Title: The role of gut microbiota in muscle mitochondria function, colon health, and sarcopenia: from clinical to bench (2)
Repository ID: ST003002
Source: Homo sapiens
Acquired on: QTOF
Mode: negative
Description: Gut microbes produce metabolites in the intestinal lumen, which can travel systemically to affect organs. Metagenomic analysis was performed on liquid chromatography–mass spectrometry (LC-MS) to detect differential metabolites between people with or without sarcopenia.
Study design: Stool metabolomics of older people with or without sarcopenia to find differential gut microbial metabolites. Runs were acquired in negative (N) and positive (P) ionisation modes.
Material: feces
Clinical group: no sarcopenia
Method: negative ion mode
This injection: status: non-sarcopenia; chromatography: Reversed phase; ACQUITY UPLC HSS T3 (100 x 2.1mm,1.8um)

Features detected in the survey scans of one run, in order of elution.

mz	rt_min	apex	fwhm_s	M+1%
433.159	4.80	4.6e2	2	-
359.155	4.80	4.5e2	3	-
303.171	4.80	4.5e2	4	-
336.158	4.80	2.9e2	6	-
357.154	4.81	1.2e3	4	-
500.239	4.81	1.1e3	5	-
321.177	4.81	1.1e3	4	-
213.113	4.81	3.5e2	3	-
419.149	4.81	3.0e2	4	-
291.171	4.82	1.0e3	4	-
307.166	4.82	4.6e2	6	-
371.169	4.82	3.6e2	3	-
345.227	4.83	8.1e2	13	-
381.192	4.83	4.9e2	15	-
363.181	4.83	4.5e2	2	-
568.274	4.83	3.7e2	3	-
257.138	4.83	3.3e2	7	-
222.829	4.83	2.7e2	6	-
533.224	4.84	9.8e2	3	-
589.234	4.84	6.9e2	6	-
113.097	4.84	6.3e2	14	-
380.192	4.84	5.9e2	3	-
391.181	4.84	4.4e2	4	-
379.186	4.84	3.3e2	7	-
117.929	4.84	3.2e2	5	-
506.205	4.85	4.2e2	2	-
249.978	4.85	3.5e2	4	-
468.212	4.85	5.5e2	5	-
486.223	4.85	4.6e2	12	-
178.834	4.85	4.6e2	8	-
343.174	4.86	4.3e2	3	-
509.310	4.87	5.4e2	6	-
355.175	4.87	5.1e2	12	-
656.181	4.87	4.2e2	3	-
225.927	4.87	4.0e2	9	-
78.959	4.87	3.4e2	13	-
413.216	4.87	3.0e2	7	-
427.099	4.88	9.8e2	5	-
229.086	4.88	5.8e2	3	-
439.969	4.88	4.4e2	4	-
477.943	4.88	4.4e2	2	-
125.874	4.88	2.9e2	4	-
475.945	4.89	9.8e2	5	-
437.971	4.89	8.5e2	4	-
907.447	4.89	6.6e2	5	48
411.074	4.89	5.5e2	4	-
281.102	4.89	4.4e2	2	-
257.166	4.90	1.7e3	3	-
473.948	4.90	1.2e3	4	-
289.192	4.90	1.1e3	6	-
333.181	4.90	1.1e3	3	-
358.092	4.90	9.5e2	4	-
143.865	4.90	8.9e2	10	-
364.139	4.90	8.3e2	3	-
301.144	4.90	6.2e2	2	-
429.205	4.90	5.1e2	6	-
209.948	4.90	4.5e2	8	-
201.802	4.90	3.8e2	7	-
981.018	4.90	2.8e2	3	-
401.184	4.90	1.1e3	4	-
259.816	4.90	6.8e2	6	-
337.120	4.90	4.3e2	3	-
271.155	4.90	4.2e2	16	-
115.077	4.90	4.2e2	13	-
385.130	4.90	3.7e2	3	-
625.325	4.90	3.5e2	4	-
406.207	4.90	3.5e2	7	-
221.843	4.91	1.6e3	8	-
349.176	4.91	1.0e3	5	-
609.327	4.91	9.6e2	10	34
176.837	4.91	5.1e2	9	-
193.087	4.91	4.8e2	2	-
222.952	4.91	4.7e2	18	-
223.841	4.91	3.6e2	6	-
269.140	4.91	3.5e2	9	-
141.868	4.92	1.1e3	11	-
359.206	4.92	7.9e2	4	-
194.928	4.92	4.8e2	16	-
413.210	4.92	4.6e2	8	-
192.958	4.92	4.6e2	11	-
502.218	4.92	4.3e2	5	-
500.203	4.92	4.3e2	10	-
415.233	4.92	2.9e2	3	-
138.020	4.93	9.4e2	14	-
149.061	4.93	5.0e2	2	-
401.216	4.93	4.6e2	15	-
414.187	4.93	4.0e2	5	-
351.191	4.93	3.3e2	4	-
412.172	4.93	3.1e2	3	-
352.057	4.93	2.9e2	3	-
407.279	4.94	5.1e2	2	-
373.185	4.94	4.5e2	10	-
299.149	4.94	4.2e2	8	-
1036.992	4.94	3.0e2	14	-
514.891	4.94	2.8e2	4	-
564.241	4.94	1.7e3	2	40
572.306	4.94	1.3e3	2	32
580.205	4.94	7.6e2	2	-
475.233	4.94	6.7e2	3	-
537.221	4.94	5.5e2	2	-
317.196	4.94	4.1e2	2	-
983.989	4.94	4.0e2	50	-
427.233	4.94	3.7e2	10	-
428.203	4.95	1.5e3	6	-
526.264	4.95	1.5e3	3	28
535.240	4.95	8.2e2	3	-
981.515	4.95	7.0e2	2	-
508.221	4.95	4.4e2	2	-
597.198	4.95	3.6e2	2	-
488.238	4.95	3.2e2	2	-
463.269	4.96	9.7e2	2	-
599.214	4.96	7.4e2	5	-
865.438	4.96	6.5e2	2	-
399.201	4.96	3.5e2	9	-
983.529	4.97	8.8e2	3	-
590.305	4.97	4.9e2	5	-
391.177	4.97	4.0e2	6	-
1071.586	4.98	7.7e2	3	55
595.271	4.99	1.4e3	3	30
642.118	4.99	1.3e3	2	-
985.545	4.99	1.2e3	3	50
581.205	4.99	1.0e3	4	-
582.217	4.99	6.4e2	3	-
327.180	4.99	4.9e2	2	-
571.274	4.99	4.3e2	3	-
646.115	4.99	4.1e2	3	-
600.219	4.99	3.6e2	7	-
957.519	4.99	1.2e3	3	60
624.186	4.99	4.6e2	2	-
269.175	4.99	4.3e2	2	-
645.119	4.99	3.6e2	3	-
1097.599	4.99	3.2e2	2	-
566.256	5.00	1.5e3	4	-
601.227	5.00	6.8e2	4	-
573.200	5.00	4.7e2	2	-
949.585	5.01	1.1e3	2	54
535.253	5.01	9.6e2	3	-
389.164	5.01	4.4e2	24	-
589.302	5.02	1.5e3	6	-
219.845	5.02	1.3e3	3	-
272.020	5.02	1.2e3	4	-
241.014	5.02	6.5e2	4	-
477.249	5.02	5.3e2	2	-
379.187	5.02	4.7e2	4	-
341.196	5.02	3.8e2	19	-
225.926	5.02	3.6e2	3	-
590.232	5.02	2.4e2	3	-
183.103	5.03	1.1e3	3	-
255.821	5.03	1.1e3	2	-
221.843	5.03	8.2e2	2	-
139.113	5.03	6.1e2	6	-
832.356	5.03	5.0e2	2	-
502.218	5.03	4.1e2	2	-
393.892	5.04	3.3e2	5	-
644.100	5.05	9.6e2	4	-
1074.605	5.05	8.0e2	3	-
565.243	5.05	7.4e2	4	-
435.274	5.06	5.2e2	3	-
997.481	5.06	4.7e2	2	79
580.199	5.07	1.3e3	4	-
175.076	5.07	8.8e2	4	-
569.259	5.07	3.6e2	2	-
563.224	5.07	2.9e2	2	-
539.222	5.07	2.7e2	4	-
711.305	5.08	3.1e2	2	-
149.097	5.09	1.2e3	3	-
604.128	5.09	1.2e3	5	34
238.072	5.09	9.7e2	4	-
537.222	5.09	5.6e2	4	-
695.337	5.09	4.2e2	2	-
257.082	5.09	3.5e2	2	-
353.927	5.09	7.7e2	3	-
215.069	5.09	5.0e2	3	-
673.342	5.09	4.4e2	12	-
355.924	5.10	6.8e2	2	-
425.217	5.10	3.4e2	3	-
540.243	5.11	1.1e3	3	38
235.097	5.11	8.2e2	3	-
213.113	5.11	7.5e2	4	-
475.232	5.11	5.7e2	3	-
450.296	5.11	5.0e2	4	-
232.059	5.11	4.0e2	6	-
591.236	5.11	3.6e2	3	-
513.223	5.12	7.1e2	2	-
313.108	5.12	6.7e2	3	-
502.218	5.12	5.2e2	4	-
357.190	5.12	5.1e2	18	-
301.165	5.12	4.8e2	11	-
607.227	5.12	4.2e2	3	-
359.170	5.13	1.1e3	3	-
376.102	5.13	8.2e2	4	-
589.233	5.13	7.9e2	13	-
591.317	5.13	7.9e2	4	-
463.207	5.13	5.6e2	4	-
583.179	5.13	3.6e2	3	-
545.276	5.13	2.4e2	3	-
194.928	5.14	8.1e2	14	-
304.077	5.14	7.6e2	3	-
229.144	5.14	5.0e2	43	-
329.102	5.14	4.9e2	2	-
